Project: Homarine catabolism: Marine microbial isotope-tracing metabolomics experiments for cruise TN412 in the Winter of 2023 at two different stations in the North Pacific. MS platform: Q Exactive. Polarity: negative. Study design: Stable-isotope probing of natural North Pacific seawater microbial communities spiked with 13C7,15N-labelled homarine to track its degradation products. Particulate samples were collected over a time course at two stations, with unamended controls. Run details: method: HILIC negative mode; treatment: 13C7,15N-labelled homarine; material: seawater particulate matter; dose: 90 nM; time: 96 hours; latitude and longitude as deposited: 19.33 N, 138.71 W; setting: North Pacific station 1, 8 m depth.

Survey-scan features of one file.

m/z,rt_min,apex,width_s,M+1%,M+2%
94.004,14.31,9.2e4,7,-,-
98.035,14.31,9.2e4,32,-,-
123.019,14.31,8.3e4,23,-,-
151.062,14.31,7.9e4,12,-,-
188.057,14.31,7.8e4,7,-,-
156.000,14.31,7.4e4,17,-,-
127.050,14.31,7.1e4,16,-,-
178.062,14.31,7.1e4,9,-,-
200.094,14.31,7.0e4,28,-,-
162.078,14.31,6.9e4,22,-,-
142.040,14.31,6.7e4,18,-,-
147.030,14.31,6.1e4,11,-,-
176.082,14.31,6.1e4,9,-,-
137.046,14.31,5.7e4,42,-,-
122.071,14.31,5.3e4,18,-,-
191.057,14.31,5.2e4,15,-,-
108.045,14.31,4.9e4,21,-,-
110.024,14.31,4.8e4,22,-,-
151.050,14.31,4.8e4,30,-,-
93.033,14.34,1.9e5,114,-,-
69.008,14.34,1.4e5,20,-,-
256.947,14.34,7.7e4,131,-,-
207.948,14.34,4.4e4,23,-,-
82.029,14.35,4.5e5,8,-,-
82.040,14.35,4.5e5,8,-,-
130.040,14.35,4.4e5,6,-,-
110.035,14.35,3.9e5,6,-,-
118.040,14.35,3.7e5,6,-,-
171.067,14.35,3.4e5,6,-,-
95.024,14.35,3.2e5,8,-,-
150.066,14.35,3.0e5,8,-,-
157.051,14.35,2.8e5,6,-,-
147.067,14.35,2.8e5,6,-,-
133.984,14.35,2.7e5,138,-,-
61.001,14.35,2.0e5,6,-,-
149.046,14.35,1.9e5,17,-,-
116.024,14.35,1.9e5,4,-,-
191.975,14.35,1.9e5,129,-,-
144.056,14.35,1.9e5,6,-,-
146.071,14.35,1.8e5,7,-,-
96.056,14.35,1.6e5,13,-,-
125.035,14.35,1.6e5,6,-,-
111.019,14.35,1.5e5,38,-,-
134.071,14.35,1.3e5,10,-,-
133.040,14.35,1.2e5,7,-,-
198.078,14.35,1.2e5,10,-,-
190.073,14.35,1.1e5,9,-,-
84.019,14.35,1.1e5,25,-,-
166.061,14.35,9.5e4,45,-,-
150.030,14.35,7.7e4,8,-,-
139.050,14.35,7.3e4,34,-,-
225.089,14.35,7.0e4,6,-,-
76.003,14.35,7.0e4,20,-,-
184.062,14.35,6.9e4,63,-,-
204.089,14.35,6.5e4,9,-,-
84.044,14.35,6.4e4,12,-,-
146.054,14.35,6.0e4,10,-,-
95.060,14.35,5.9e4,6,-,-
191.093,14.35,5.7e4,22,-,-
94.040,14.35,5.6e4,28,-,-
205.073,14.35,5.0e4,8,-,-
158.071,14.35,4.8e4,15,-,-
157.011,14.35,4.7e4,12,-,-
169.051,14.35,4.7e4,10,-,-
179.057,14.35,4.4e4,18,-,-
199.170,14.35,4.3e4,18,-,-
199.062,14.35,4.3e4,9,-,-
90.970,14.37,4.1e5,6,-,-
201.078,14.37,6.9e4,10,-,-
237.124,14.37,4.6e4,63,-,-
313.897,14.37,4.5e4,7,-,-
76.990,14.38,4.5e5,26,-,-
61.017,14.38,9.1e4,6,-,-
79.029,14.38,7.4e4,18,-,-
206.952,14.41,9.2e4,119,-,-
310.898,14.44,7.1e4,57,-,-
90.970,14.47,4.0e5,10,-,-
61.027,14.52,7.5e4,31,-,-
122.035,14.54,3.3e5,4,-,-
188.057,14.54,6.0e4,7,-,-
84.027,14.54,6.0e4,9,-,-
117.045,14.54,4.3e4,8,-,-
61.017,14.55,1.6e5,10,-,-
87.044,14.57,2.4e5,46,-,-
201.078,14.57,8.0e4,7,-,-
138.030,14.57,6.7e4,51,-,-
174.078,14.57,5.6e4,10,-,-
194.970,14.57,4.3e4,18,-,-
192.972,14.61,2.0e5,130,-,-
68.013,14.63,3.2e5,6,-,-
82.040,14.63,2.4e5,6,-,-
82.029,14.63,2.3e5,6,-,-
163.062,14.63,2.1e5,13,-,-
159.067,14.63,1.5e5,15,-,-
353.882,14.63,4.2e4,17,-,-
220.938,14.64,5.1e4,35,-,-
221.937,14.66,5.3e4,6,-,-
254.924,14.66,4.2e4,25,-,-
95.024,14.67,1.4e5,6,-,-
110.035,14.67,1.4e5,13,-,-
